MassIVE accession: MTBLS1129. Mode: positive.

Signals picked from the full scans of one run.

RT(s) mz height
251 787.894 1.8e4
251 991.614 1.7e4
251 575.072 1.7e4
251 660.085 1.6e4
251 567.934 1.5e4
251 575.785 1.4e4
251 788.295 1.3e4
251 981.597 1.3e4
251 991.360 1.2e4
251 568.078 1.2e4
251 562.209 1.2e4
251 575.640 1.1e4
251 992.600 1.1e4
251 574.226 1.1e4
251 568.500 1.0e4
251 574.364 1.0e4
251 788.689 1.0e4
251 580.798 1.0e4
251 656.742 9.5e3
251 575.360 9.3e3
251 798.088 9.1e3
251 789.283 9.1e3
251 797.493 8.9e3
251 657.085 8.7e3
251 571.934 8.2e3
251 796.494 8.1e3
251 789.487 6.8e3
251 656.582 6.3e3
251 670.736 5.8e3
251 667.747 2.2e4
251 674.257 1.8e4
251 666.922 1.8e4
251 581.367 1.7e4
251 796.699 1.6e4
251 581.218 1.5e4
251 797.102 1.5e4
251 569.350 1.4e4
251 805.705 1.3e4
251 797.690 1.2e4
251 797.887 1.2e4
251 575.218 1.2e4
251 668.739 1.0e4
251 805.903 9.9e3
251 806.495 9.7e3
251 666.752 9.7e3
251 568.227 9.5e3
251 581.790 9.4e3
251 671.752 8.4e3
251 815.494 8.4e3
251 806.896 8.0e3
251 574.508 7.9e3
251 574.083 7.6e3
251 587.940 7.4e3
251 678.923 7.2e3
251 991.110 6.9e3
251 582.636 6.5e3
251 671.590 6.5e3
251 578.086 6.4e3
251 584.359 5.5e3
252 675.084 1.9e4
252 587.511 1.7e4
252 587.653 1.7e4
252 681.597 1.7e4
252 681.766 1.6e4
252 586.945 1.6e4
252 682.760 1.4e4
252 796.898 1.4e4
252 581.928 1.3e4
252 580.511 1.3e4
252 580.657 1.2e4
252 805.502 1.2e4
252 688.934 1.2e4
252 581.507 1.2e4
252 587.089 1.1e4
252 582.075 1.1e4
252 674.918 1.1e4
252 806.693 1.0e4
252 588.363 1.0e4
252 814.308 9.7e3
252 674.096 9.6e3
252 823.319 9.3e3
252 815.301 8.9e3
252 593.378 8.6e3
252 814.711 8.3e3
252 667.420 7.3e3
252 594.363 7.2e3
252 824.104 7.2e3
252 592.950 7.2e3
252 588.086 7.0e3
252 815.705 6.4e3
252 584.510 6.1e3
252 683.590 5.5e3
252 805.304 5.5e3
252 824.502 5.4e3
252 586.656 5.2e3
252 593.799 1.5e4
252 593.945 1.5e4
252 689.102 1.4e4
252 586.804 1.3e4
252 593.096 1.3e4
252 689.761 1.3e4
252 587.798 1.3e4
252 594.086 1.2e4
252 606.527 1.0e4
252 593.659 1.0e4
252 581.082 1.0e4
252 594.651 1.0e4
252 599.524 9.6e3
252 823.116 9.4e3
252 587.371 9.3e3
252 682.100 8.8e3
252 683.420 8.4e3
252 600.947 7.7e3
252 690.591 7.4e3
252 590.945 6.8e3
252 823.516 6.7e3
252 831.919 6.3e3
252 588.789 5.9e3
252 596.951 5.6e3
252 593.237 1.1e4
252 600.234 1.1e4
252 696.269 1.0e4
252 605.813 9.6e3
252 599.666 9.3e3
252 599.946 9.3e3
252 697.096 9.3e3
252 600.376 9.2e3
252 703.776 8.6e3
252 599.377 8.6e3
252 600.798 7.9e3
252 605.963 7.3e3
252 605.673 7.1e3
252 833.113 6.6e3
252 832.916 6.6e3
252 704.434 6.5e3
252 613.527 6.1e3
252 832.323 5.8e3
252 696.932 5.8e3
252 599.815 5.4e3
252 606.950 5.3e3
252 697.925 4.9e3
252 840.721 4.9e3
252 705.434 4.5e3
252 612.530 4.4e3
252 704.112 4.3e3
253 612.812 1.0e4
253 612.669 9.1e3
253 606.667 7.8e3
253 612.956 6.9e3
253 607.372 6.5e3
253 703.609 6.4e3
253 711.773 6.3e3
253 711.117 6.2e3
253 606.809 5.9e3
253 841.715 5.6e3
253 710.949 5.6e3
253 711.940 5.5e3
253 613.377 5.4e3
253 607.231 5.0e3
253 606.240 4.9e3
253 606.105 4.6e3
253 718.281 4.4e3
253 719.115 4.4e3
253 849.730 4.3e3
253 859.523 4.1e3
253 850.523 3.6e3
253 618.959 7.2e3
253 612.108 6.9e3
253 611.962 6.6e3
253 625.537 5.3e3
253 607.092 5.3e3
253 618.817 5.2e3
253 619.809 5.0e3
253 619.246 4.6e3
253 618.535 4.4e3
253 618.261 3.9e3
253 719.277 5.3e3
253 631.681 4.1e3
253 624.542 4.1e3
253 625.112 3.8e3
253 725.630 3.7e3
253 266.174 3.7e3
253 625.246 3.6e3
253 357.138 3.3e3
253 625.815 3.1e3
254 630.972 4.3e3
254 630.831 3.4e3
254 637.828 3.1e3
254 261.110 3.1e3
255 307.179 6.2e3
255 786.590 3.4e3
255 314.136 4.3e3
255 851.871 3.5e3
256 929.312 3.8e3
256 187.126 2.5e4
256 247.244 1.4e4
256 479.142 1.4e4
257 290.074 5.9e3
258 202.215 6.3e3
258 134.116 5.1e3
258 353.229 8.7e3
261 199.183 8.5e3
261 262.236 6.4e3
261 219.896 3.3e3
262 412.282 7.4e3
262 430.294 5.2e3
263 432.310 4.7e3
263 245.135 7.0e3
263 141.957 4.5e3
263 226.215 3.1e3
264 245.138 6.5e3
264 163.074 3.5e3
265 255.942 1.3e4
266 255.945 1.3e4
266 126.989 3.3e3
267 256.951 3.0e3
268 160.987 8.8e3
268 185.114 3.3e3
269 185.022 3.6e3
271 316.058 1.3e4
271 318.880 9.7e3
271 280.098 4.5e3
272 282.903 3.6e3
272 181.121 3.2e3
273 557.220 5.2e3
274 128.019 1.3e4
276 287.173 9.3e3
276 231.907 6.4e3
276 265.190 3.9e3
277 367.135 7.9e3
277 273.955 4.9e3
277 202.013 3.2e3
278 273.951 4.7e3
279 250.177 8.3e3
279 301.075 3.7e3
280 362.192 4.6e3
281 219.896 4.2e3
282 271.188 9.5e3
283 282.903 3.9e3
283 225.195 2.2e4
283 344.214 3.9e3
284 308.125 5.5e3
284 256.951 3.2e3
286 194.152 7.1e3
286 156.041 5.1e3
286 165.046 3.9e3
286 261.107 3.3e3
287 359.290 6.3e3
287 256.954 3.5e3
287 257.975 5.1e3
287 141.958 3.9e3
289 82.014 3.8e3
289 373.273 2.5e4
289 431.275 4.2e3
289 233.127 3.3e3
289 488.267 3.1e3
290 633.254 1.5e4
290 244.638 7.8e3
290 447.242 6.2e3
290 224.124 6.2e3
290 353.156 5.7e3
290 493.245 5.4e3
290 171.992 3.6e3
291 309.130 1.4e4
291 365.278 3.8e3
292 255.157 3.7e3
294 255.945 1.6e4
296 288.287 9.0e3
296 318.298 3.9e3
296 344.874 3.9e3
297 90.526 4.2e3
298 208.943 4.2e3
298 256.951 3.2e3
298 616.175 1.3e4
299 215.092 4.2e3
299 245.080 6.0e3
299 82.014 3.9e3
299 288.291 8.4e3
299 385.305 8.2e3
300 256.954 3.7e3
300 414.302 3.7e3
301 318.879 1.0e4
301 194.154 8.9e3
301 345.885 8.6e3
301 101.950 7.2e3
301 151.035 5.6e3
301 280.097 4.9e3
301 184.002 1.1e4
301 139.017 7.3e3
301 273.955 4.9e3
301 290.944 4.4e3
301 255.945 1.9e4
301 169.046 4.7e3
302 142.976 2.6e4
302 272.257 8.7e3
302 218.151 4.8e3
303 158.027 2.0e4
303 126.989 4.4e3
303 129.979 3.2e3
303 232.927 9.3e3
304 282.907 4.4e3
304 200.237 1.9e4
304 123.040 1.2e4
305 272.933 9.6e3
305 90.507 3.8e3
306 158.961 7.7e3
306 443.233 6.5e3
306 219.896 3.9e3
306 215.158 1.4e4
306 491.228 8.0e3
306 244.261 5.9e3
306 318.105 5.2e3
306 535.206 4.8e3
308 130.966 2.0e4
309 254.249 1.2e4
309 350.987 4.1e3
310 348.990 4.2e3
310 214.252 1.2e4
310 110.008 1.2e4
310 348.212 3.9e3
311 327.178 3.1e3
312 256.299 5.4e3
312 288.291 4.6e3
312 216.950 3.1e3
313 231.250 3.4e3
314 228.270 4.5e3
315 235.633 4.3e3
315 355.263 1.7e4
315 413.263 6.6e3
315 391.284 4.5e3
315 309.256 4.5e3
316 373.272 6.8e3
316 257.975 4.3e3
316 238.216 4.1e3
319 369.350 5.0e3
319 257.979 4.2e3
320 280.263 2.7e4
320 298.274 4.6e3
320 209.191 4.5e3
320 209.188 4.6e3
321 168.028 3.1e3
322 134.117 7.9e3
323 112.978 1.2e4
324 282.907 4.4e3
324 627.532 3.5e3
324 453.170 6.0e3
325 514.315 3.3e3
325 437.193 1.7e4
325 255.945 1.6e4
325 415.211 5.8e3
325 185.115 4.5e3
326 362.173 4.8e3
327 268.264 9.2e3
327 238.109 5.1e3
327 256.954 3.6e3
327 256.958 3.2e3
328 492.308 5.4e3
328 282.903 4.1e3
329 337.233 3.7e3
329 293.207 9.3e3
329 395.325 5.0e3
330 468.307 7.1e3
330 370.294 3.4e3
331 88.953 1.7e4
331 345.884 6.6e3
331 100.112 4.3e3
331 77.039 3.5e3
331 81.521 1.9e4
331 167.012 1.8e4
331 457.231 1.2e4
331 539.208 1.2e4
331 391.245 4.7e3
332 339.268 8.0e3
332 219.899 3.3e3
332 477.252 1.1e4
332 431.245 7.3e3
332 236.640 7.1e3
332 449.258 4.7e3
332 456.295 4.3e3
332 318.300 1.5e4
332 472.273 1.2e4
332 258.278 5.1e3
333 603.534 3.2e3
334 518.321 3.2e3
334 126.989 4.0e3
335 492.308 4.0e3
336 455.384 1.3e4
336 282.903 4.4e3
336 257.975 3.9e3
336 272.933 8.4e3
337 239.966 9.8e3
337 382.314 8.9e3
337 175.132 5.6e3
337 353.078 3.3e3
337 104.107 1.7e4
337 253.633 1.2e4
337 149.060 6.9e3
337 552.257 4.9e3
337 627.532 3.3e3
338 490.287 1.9e4
